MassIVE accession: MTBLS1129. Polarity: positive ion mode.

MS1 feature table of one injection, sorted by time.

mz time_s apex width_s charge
231.907 3 4.8e3 2 -
237.077 4 3.8e3 5 -
218.154 5 1.4e4 3 -
230.889 5 2.8e3 2 -
241.983 5 3.2e3 2 -
145.001 6 3.6e3 14 -
126.994 6 3.5e3 2 -
241.979 7 3.6e3 7 -
279.910 7 3.4e3 5 -
232.927 7 4.9e3 2 -
230.889 7 3.3e3 4 -
216.086 7 2.8e3 5 -
220.169 9 4.1e3 5 1
130.015 10 3.7e3 4 -
239.966 10 3.6e3 4 -
218.154 10 1.4e4 7 1
216.089 10 2.9e3 5 -
279.913 11 3.2e3 2 -
255.010 11 3.1e3 12 -
185.116 11 6.6e3 14 -
146.974 11 2.6e3 3 -
220.166 12 3.7e3 3 -
218.977 12 3.9e3 9 -
172.957 13 2.6e3 7 -
126.989 13 3.7e3 11 -
129.980 13 3.4e3 4 -
220.169 14 3.9e3 5 -
241.979 14 3.3e3 4 -
216.086 14 2.7e3 3 -
232.930 14 5.3e3 12 -
307.912 14 2.9e3 4 -
255.013 15 3.2e3 4 -
184.003 15 5.0e3 9 -
279.910 15 3.4e3 6 -
146.976 15 2.9e3 3 -
261.898 15 2.7e3 5 -
322.140 16 8.8e3 2 -
303.114 16 8.4e3 2 -
257.128 16 6.8e3 2 -
299.114 16 6.2e3 1 -
232.927 16 5.3e3 5 -
98.961 16 5.1e3 2 -
324.138 16 3.4e3 1 -
230.889 16 3.3e3 6 -
301.115 16 9.7e3 1 -
261.140 16 6.4e3 2 -
267.146 16 1.5e4 2 -
271.916 17 3.6e3 4 -
215.224 18 1.3e4 2 -
293.121 18 5.3e3 3 1
273.955 18 1.4e4 3 -
244.168 18 1.0e4 2 -
126.998 18 8.4e3 2 -
274.968 18 7.6e3 2 -
168.025 18 7.4e3 2 -
186.634 18 7.2e3 2 -
145.009 18 6.4e3 1 -
188.057 18 4.6e3 2 -
239.035 18 4.1e3 2 -
199.612 18 3.8e3 2 -
177.571 18 3.8e3 2 -
100.547 18 2.9e3 1 -
262.010 18 1.9e4 1 -
255.942 18 1.8e4 1 -
146.031 18 1.6e4 2 -
178.122 18 1.6e4 2 2
182.963 18 1.0e4 1 -
124.040 18 9.9e3 2 -
323.094 18 9.9e3 2 1
200.975 18 8.7e3 1 -
300.076 18 8.6e3 2 -
125.038 18 8.5e3 2 -
168.566 18 8.5e3 2 -
341.103 18 7.7e3 2 -
73.532 18 6.4e3 2 -
159.560 18 5.7e3 2 -
245.237 18 5.5e3 3 -
195.994 18 4.9e3 1 -
83.014 18 4.2e3 2 -
197.620 18 4.1e3 1 -
282.068 18 4.0e3 2 -
171.045 18 3.6e3 2 -
82.537 18 3.3e3 2 -
197.992 18 3.1e3 1 -
164.067 18 2.8e3 2 -
221.023 18 2.6e3 2 -
95.059 19 1.2e4 2 -
204.134 19 9.3e3 1 -
216.953 19 8.6e3 2 -
372.262 19 8.5e3 2 1
109.077 19 7.6e3 2 -
126.102 19 6.0e3 2 -
342.105 19 4.6e3 1 -
84.080 19 1.8e4 1 -
185.115 19 4.1e3 2 -
317.054 19 3.5e3 1 -
298.189 19 2.5e3 2 -
420.973 19 1.5e4 1 -
540.974 19 1.2e4 1 -
236.907 19 1.2e4 1 -
169.096 19 1.1e4 1 -
424.898 19 1.0e4 1 -
218.154 19 9.1e3 3 -
608.959 19 5.4e3 1 -
546.994 20 1.9e4 1 -
158.965 20 1.8e4 1 -
336.845 20 1.6e4 2 -
440.871 20 1.5e4 1 -
510.953 20 1.3e4 1 -
456.847 20 1.2e4 1 -
443.130 20 1.1e4 1 -
200.042 20 1.0e4 1 -
630.959 20 8.5e3 1 -
361.002 20 8.2e3 1 -
322.867 20 7.9e3 1 -
646.930 20 7.8e3 1 -
556.948 20 7.5e3 1 -
189.160 20 7.2e3 2 -
188.176 20 7.0e3 2 -
209.049 20 6.9e3 1 -
472.824 20 6.3e3 1 -
508.863 20 6.3e3 1 -
614.982 20 5.1e3 1 -
388.860 20 4.4e3 1 -
178.059 20 3.7e3 2 -
90.976 20 3.0e3 1 -
171.150 20 2.9e3 3 -
193.036 20 2.6e3 1 -
374.975 20 1.9e4 1 -
750.795 20 1.9e4 1 -
510.789 20 1.9e4 1 -
326.889 20 1.8e4 1 -
496.815 20 1.8e4 1 -
260.899 20 1.7e4 1 -
834.752 20 1.4e4 1 -
124.922 20 1.4e4 1 -
106.950 20 1.4e4 1 -
412.850 20 1.4e4 1 -
646.764 20 1.4e4 1 -
514.880 20 1.3e4 1 -
387.009 20 1.2e4 1 -
734.820 20 1.2e4 1 -
714.753 20 1.2e4 1 -
371.035 20 9.4e3 1 -
396.876 20 9.2e3 1 -
548.829 20 8.5e3 1 -
632.790 20 8.2e3 1 -
564.801 20 7.6e3 1 -
367.965 20 5.7e3 1 -
310.915 20 5.4e3 1 -
540.815 20 4.9e3 1 -
684.808 20 4.6e3 1 -
351.992 20 4.3e3 1 -
495.823 20 4.3e3 1 -
376.976 20 3.6e3 2 -
355.062 20 3.0e3 1 -
213.077 20 9.9e3 2 -
197.101 20 6.8e3 2 -
179.091 20 4.3e3 2 -
319.021 20 3.2e3 2 -
212.853 21 9.0e3 1 -
291.977 21 8.7e3 1 -
228.038 21 7.0e3 2 -
203.933 21 6.1e3 1 -
198.877 21 2.5e3 1 -
196.878 21 1.7e4 2 -
180.904 21 1.3e4 1 -
392.955 21 2.7e3 1 -
156.077 21 1.9e4 2 -
169.985 21 1.7e4 2 -
158.092 21 1.7e4 1 -
110.071 21 1.5e4 1 -
185.960 21 1.2e4 2 -
194.140 21 1.2e4 1 -
369.032 21 1.1e4 2 -
332.960 21 9.5e3 1 -
162.955 21 8.8e3 2 -
399.147 21 8.5e3 1 -
169.059 21 7.9e3 1 -
151.048 21 6.7e3 2 -
137.071 21 6.3e3 2 -
189.135 21 5.2e3 1 -
468.918 21 3.7e3 1 -
452.001 21 3.7e3 2 -
164.931 21 3.7e3 2 -
484.897 21 3.2e3 1 -
157.109 21 3.1e3 1 -
349.939 21 2.7e3 1 -
195.004 21 2.5e3 2 -
320.977 22 1.0e4 3 -
124.999 22 9.4e3 2 -
241.032 22 8.7e3 2 -
441.181 22 6.6e3 2 -
305.004 22 6.5e3 3 -
305.920 22 6.1e3 1 -
304.164 22 6.1e3 3 -
326.015 22 5.5e3 2 -
331.200 22 4.4e3 2 -
400.053 22 4.0e3 3 -
430.016 22 4.0e3 2 -
341.989 22 4.0e3 2 -
336.951 22 4.0e3 3 -
301.192 22 3.7e3 2 -
289.948 22 3.3e3 2 -
441.851 22 3.1e3 1 -
164.009 22 2.8e3 2 -
442.011 22 2.5e3 2 -
349.113 22 1.6e4 2 1
159.077 22 1.6e4 2 -
84.044 22 1.5e4 2 -
489.119 22 1.4e4 2 1
298.995 22 1.2e4 2 -
126.022 22 1.1e4 2 -
511.101 22 9.0e3 2 -
253.011 22 8.7e3 2 -
221.187 22 8.1e3 2 -
315.204 22 6.3e3 3 -
192.024 22 5.4e3 3 -
102.054 22 5.1e3 1 -
290.965 22 4.4e3 2 -
416.031 22 3.3e3 2 -
394.038 22 2.8e3 3 -
274.992 22 2.5e3 2 -
370.076 22 1.1e4 2 -
344.087 22 8.6e3 2 -
324.051 22 4.8e3 2 -
284.085 22 3.4e3 2 -
392.057 22 3.0e3 2 -
80.972 22 2.8e3 2 -
257.007 22 2.7e3 2 -
114.065 22 1.3e4 2 -
171.149 22 4.4e3 2 -
262.103 22 3.0e3 2 -
235.021 22 2.5e3 2 -
83.059 22 2.5e3 1 -
503.006 22 2.5e3 2 -
332.098 23 1.2e4 2 -
298.055 23 1.1e4 2 -
487.033 23 7.1e3 2 -
471.063 23 4.8e3 2 -
414.976 23 3.2e3 5 -
102.091 23 1.7e4 1 -
689.219 23 1.5e4 2 1
705.193 23 9.0e3 2 1
244.168 23 7.9e3 3 -
369.252 23 4.6e3 2 1
308.093 23 4.4e3 3 -
228.978 23 4.4e3 2 -
138.054 23 3.2e3 2 -
488.263 23 2.8e3 2 -
345.215 23 1.7e4 2 -
272.173 23 1.1e4 2 -
851.272 23 1.0e4 2 1
274.093 23 9.1e3 2 -
362.014 23 7.6e3 2 -
343.212 23 7.4e3 2 -
517.270 23 6.8e3 1 -
363.192 23 5.6e3 2 -
329.196 23 5.0e3 2 -
867.249 23 4.9e3 2 -
403.089 23 3.8e3 2 -
546.309 23 3.7e3 1 -
233.027 23 3.0e3 3 -
374.221 23 3.0e3 2 -
170.076 24 1.8e4 2 -
327.071 24 1.8e4 2 1
112.050 24 1.6e4 2 -
348.072 24 1.4e4 3 -
125.071 24 1.3e4 2 -
188.129 24 1.3e4 2 -
346.043 24 1.1e4 2 -
176.038 24 9.8e3 2 -
136.062 24 9.7e3 1 -
324.060 24 9.3e3 2 -
263.018 24 9.0e3 3 -
228.081 24 8.9e3 2 -
361.189 24 8.7e3 2 -
314.085 24 7.0e3 2 -
484.121 24 6.3e3 1 -
238.165 24 6.1e3 2 -
315.060 24 4.3e3 2 -
123.054 24 4.2e3 2 -
330.060 24 3.8e3 2 -
139.086 24 3.6e3 1 -
334.125 24 3.4e3 2 -
189.129 24 3.1e3 1 -
416.251 24 2.9e3 2 -
187.110 24 2.9e3 2 -
375.222 24 2.8e3 2 -
111.055 24 2.8e3 2 -
541.302 24 2.5e3 2 -
192.160 24 8.1e3 2 -
275.936 24 4.5e3 3 -
207.987 24 4.4e3 10 1
186.114 24 3.7e3 2 -
405.211 24 7.7e3 1 -
316.997 24 7.5e3 8 -
145.049 24 6.3e3 2 -
234.908 24 2.9e3 3 -
193.931 25 7.8e3 9 1
161.981 25 7.4e3 8 -
172.957 25 4.3e3 2 -
191.974 25 4.0e3 3 -
131.930 25 3.7e3 9 -
249.046 26 3.3e3 12 -
147.113 26 3.2e3 7 -
292.199 26 2.6e3 3 -
169.036 26 4.3e3 5 -
185.116 26 3.3e3 3 -
130.526 26 4.7e3 7 -
179.991 26 4.4e3 9 -
233.915 26 2.8e3 3 -
195.970 27 1.5e4 10 -
139.532 27 4.1e3 8 -
236.073 27 1.4e4 9 -
218.154 27 5.1e3 4 -
204.998 27 5.0e3 8 -
223.965 27 4.3e3 11 -
270.955 28 8.0e3 6 -
646.045 28 3.6e3 5 -
218.983 28 1.2e4 7 -
307.001 28 3.5e3 5 -
353.040 28 3.4e3 6 -
172.976 28 6.2e3 5 -
218.151 28 5.0e3 3 1
232.016 28 4.8e3 2 -
236.999 28 3.1e3 5 -
112.978 29 3.4e3 6 -
185.023 29 3.3e3 3 -
112.007 29 3.0e3 5 -
151.036 30 3.7e3 8 -
260.991 30 8.0e3 3 -
312.966 30 4.1e3 3 -
139.989 30 3.7e3 6 -
199.022 30 3.6e3 5 -
128.511 30 3.4e3 3 -
137.516 30 3.2e3 3 -
247.044 30 6.9e3 2 -
123.040 31 4.4e3 5 -
182.986 31 3.2e3 7 -
255.945 31 2.9e3 7 -
111.009 31 2.9e3 6 -
156.042 31 7.5e3 8 -
159.968 31 5.8e3 5 -
159.028 31 3.7e3 3 -
141.002 31 1.7e4 1 -
77.038 31 1.1e4 3 -
88.022 31 1.0e4 1 -
125.071 32 1.2e4 2 -
136.062 32 6.2e3 2 -
167.014 32 5.5e3 7 -
146.028 32 3.3e3 5 -
202.038 32 6.9e3 2 -
434.119 32 5.9e3 2 -
334.120 32 2.8e3 4 -
273.653 32 2.6e3 2 -
851.265 32 2.5e3 2 -
515.144 32 7.9e3 2 2
247.044 32 7.4e3 2 -
280.092 32 6.7e3 2 -
186.113 32 6.1e3 2 -
196.987 32 5.6e3 2 -
484.115 32 5.2e3 2 -
272.169 32 3.8e3 3 -
324.060 33 1.0e4 2 -
361.183 33 8.6e3 2 -
228.081 33 5.5e3 1 -
362.009 33 4.3e3 3 -
236.070 33 1.4e4 2 -
192.159 33 6.2e3 2 -
596.172 33 5.2e3 2 2
346.036 33 5.1e3 2 -
263.012 33 2.9e3 3 -
201.007 33 1.7e4 2 -
110.975 33 1.5e4 2 -
136.023 33 1.2e4 2 -
309.049 33 1.1e4 2 -
252.988 33 7.8e3 2 -
119.018 33 7.7e3 2 -
139.018 33 5.7e3 6 -
154.035 33 5.5e3 2 -
316.992 33 4.4e3 5 -
167.511 33 4.2e3 2 -
174.002 33 3.5e3 2 -
146.997 33 3.4e3 2 -
459.009 33 2.9e3 2 -
343.022 33 2.7e3 2 -
226.961 34 1.9e4 3 -
346.997 34 1.5e4 3 -
265.023 34 1.3e4 14 -
297.015 34 1.0e4 2 -
393.001 34 5.3e3 3 -
206.035 34 4.2e3 3 -
191.979 34 4.2e3 2 -
315.024 34 3.7e3 1 -
180.543 34 3.2e3 3 -
290.135 34 3.2e3 2 -
424.991 34 3.1e3 2 -
377.026 34 3.0e3 1 -
185.028 34 2.8e3 2 -
